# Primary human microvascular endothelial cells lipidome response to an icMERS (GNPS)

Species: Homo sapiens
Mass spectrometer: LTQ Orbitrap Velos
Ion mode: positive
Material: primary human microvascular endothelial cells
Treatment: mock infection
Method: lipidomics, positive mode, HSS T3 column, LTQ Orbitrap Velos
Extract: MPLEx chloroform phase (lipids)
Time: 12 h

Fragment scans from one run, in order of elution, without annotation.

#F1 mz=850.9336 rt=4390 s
850.9349 ... 177
833.8620 ... 75
832.9344 ... 999
832.1041 ... 51
815.9216 ... 119
815.0431 ... 123
579.5518 ... 32
577.5076 ... 167
551.4867 ... 118

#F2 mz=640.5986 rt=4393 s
632.1672 ... 94
626.7797 ... 69
624.4454 ... 287
623.6323 ... 565
622.7042 ... 869
621.7927 ... 367
620.6216 ... 131
604.6802 ... 174
584.6343 ... 82
582.4716 ... 76
580.6838 ... 138
577.0028 ... 163
563.5454 ... 74
558.5457 ... 101
526.3480 ... 85
524.6951 ... 78
484.3779 ... 173
475.2996 ... 139
454.5398 ... 156
433.2818 ... 98
416.4422 ... 61
400.8777 ... 72
396.0921 ... 78
370.1697 ... 88
369.3305 ... 999
356.4011 ... 75
354.4171 ... 70
352.9490 ... 102
339.9377 ... 76
323.3430 ... 136
311.3517 ... 63
300.1577 ... 119
283.2934 ... 61
259.2445 ... 76
184.0694 ... 60
179.1674 ... 60

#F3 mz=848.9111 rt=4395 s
831.9232 ... 999
830.9890 ... 431
830.3046 ... 45
816.8669 ... 31
813.9523 ... 686
812.9506 ... 81
795.9053 ... 222
793.0387 ... 38
790.9067 ... 32
773.9144 ... 76
773.0396 ... 67
769.9154 ... 30
603.5103 ... 54
577.5522 ... 321
575.5456 ... 270
551.6157 ... 94
549.4612 ... 270

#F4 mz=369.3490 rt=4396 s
369.3498 ... 999
287.2719 ... 40
273.2565 ... 33
261.2566 ... 14
259.2408 ... 54
257.2253 ... 42
247.2407 ... 31
243.2096 ... 56
233.2252 ... 40
229.1936 ... 28
219.2098 ... 22
217.1942 ... 22
215.1783 ... 56
205.1938 ... 22
203.1785 ... 40
201.1629 ... 24
193.1941 ... 19
189.1629 ... 49
179.1785 ... 15
177.1630 ... 14
175.1472 ... 65
163.1473 ... 29
161.1316 ... 131
151.1474 ... 16
149.1317 ... 56
147.1161 ... 128
137.1322 ... 18
135.1162 ... 100
133.1005 ... 22
123.1162 ... 34
121.1005 ... 30
111.1161 ... 20
109.1005 ... 59
107.0848 ... 16
97.1003 ... 19
95.0847 ... 45

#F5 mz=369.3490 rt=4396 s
313.3223 ... 193
299.3138 ... 106
285.3409 ... 146
273.3424 ... 415
271.2478 ... 117
261.2437 ... 92
259.2380 ... 526
257.2307 ... 485
247.2231 ... 226
243.2067 ... 999
233.2168 ... 672
231.2033 ... 96
229.1706 ... 294
219.2014 ... 256
217.2144 ... 193
215.1554 ... 326
207.1494 ... 55
205.2120 ... 233
203.1724 ... 486
201.1031 ... 96
189.1508 ... 436
187.0868 ... 46
179.1867 ... 170
177.1744 ... 76
175.1586 ... 367
165.1437 ... 135
163.1448 ... 169
161.1388 ... 603
149.1147 ... 296
147.0994 ... 429
135.0673 ... 512
133.0883 ... 61
123.0870 ... 80
121.0714 ... 97
109.0897 ... 106
95.1018 ... 125

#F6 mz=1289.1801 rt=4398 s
1277.4515 ... 115
1272.3939 ... 199
1271.3622 ... 999
1270.7078 ... 491
1253.5032 ... 110
1247.2367 ... 131
1245.6909 ... 107
1244.6062 ... 193
1243.4777 ... 129
1232.1718 ... 144
1231.4004 ... 113
1187.4565 ... 91
1157.4528 ... 105
1050.0629 ... 103
1049.0813 ... 82
1040.2572 ... 83
981.9564 ... 126
969.9133 ... 86
945.3467 ... 93
931.2036 ... 85
903.0862 ... 121
728.7177 ... 88
706.7875 ... 288
684.7529 ... 172
683.6450 ... 130
680.5628 ... 990
678.6156 ... 292
652.5103 ... 426
651.8716 ... 211
650.7160 ... 168
638.6885 ... 205
608.7328 ... 107
563.9612 ... 89
528.7763 ... 105
505.5992 ... 83
354.2739 ... 91

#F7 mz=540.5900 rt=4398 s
340.3827 ... 41
339.3799 ... 45
329.3582 ... 36
302.3310 ... 579
301.3278 ... 999
300.3246 ... 427

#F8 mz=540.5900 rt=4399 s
302.3149 ... 605
301.3659 ... 999

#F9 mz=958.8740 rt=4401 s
941.8853 ... 433
687.7009 ... 426
685.7147 ... 50
659.6553 ... 999
657.7101 ... 31
631.6445 ... 873
603.5988 ... 509
577.5681 ... 37
575.5615 ... 50

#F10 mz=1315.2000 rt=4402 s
1307.0618 ... 191
1303.2438 ... 285
1297.4285 ... 999
1272.3463 ... 151
1257.6276 ... 139
1243.5277 ... 110
1219.8186 ... 117
1214.3651 ... 121
1170.7228 ... 135
1163.4872 ... 96
1043.3301 ... 186
1021.3564 ... 97
1003.1870 ... 170
942.7142 ... 165
764.0108 ... 120
762.9858 ... 115
739.0499 ... 151
737.7346 ... 201
736.8661 ... 145
734.4930 ... 266
712.6183 ... 261
711.7032 ... 102
710.5680 ... 300
709.7583 ... 297
708.8390 ... 512
707.8812 ... 636
706.8569 ... 820
702.6544 ... 99
681.6826 ... 341
680.6825 ... 219
679.7917 ... 774
678.8624 ... 942
637.8605 ... 386
636.8307 ... 442
609.7133 ... 175
608.7962 ... 531

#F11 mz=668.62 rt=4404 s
659.9533 ... 93
652.5646 ... 146
651.8742 ... 356
650.7415 ... 365
648.9279 ... 43
633.5897 ... 37
611.8000 ... 68
610.5726 ... 31
598.8940 ... 66
580.7474 ... 32
578.7424 ... 86
570.6096 ... 53
564.7981 ... 40
522.6417 ... 56
521.6783 ... 30
465.3588 ... 31
425.4487 ... 49
414.8757 ... 43
395.4610 ... 37
388.3778 ... 35
371.3470 ... 893
370.3751 ... 999
369.3910 ... 555
352.6833 ... 63
339.9121 ... 90
311.3556 ... 68

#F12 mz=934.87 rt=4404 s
917.9398 ... 524
917.2109 ... 86
689.6857 ... 383
688.7111 ... 227
687.7180 ... 40
663.6729 ... 55
662.6837 ... 46
661.6721 ... 640
660.6799 ... 410
659.7045 ... 106
647.6587 ... 31
635.6400 ... 707
634.6672 ... 593
633.6789 ... 439
632.6764 ... 209
631.6469 ... 61
607.6045 ... 999
606.6513 ... 954
605.6797 ... 662
604.6625 ... 112
603.6496 ... 32
579.5759 ... 451
578.5888 ... 472
577.6355 ... 172
551.5626 ... 30
550.5549 ... 41
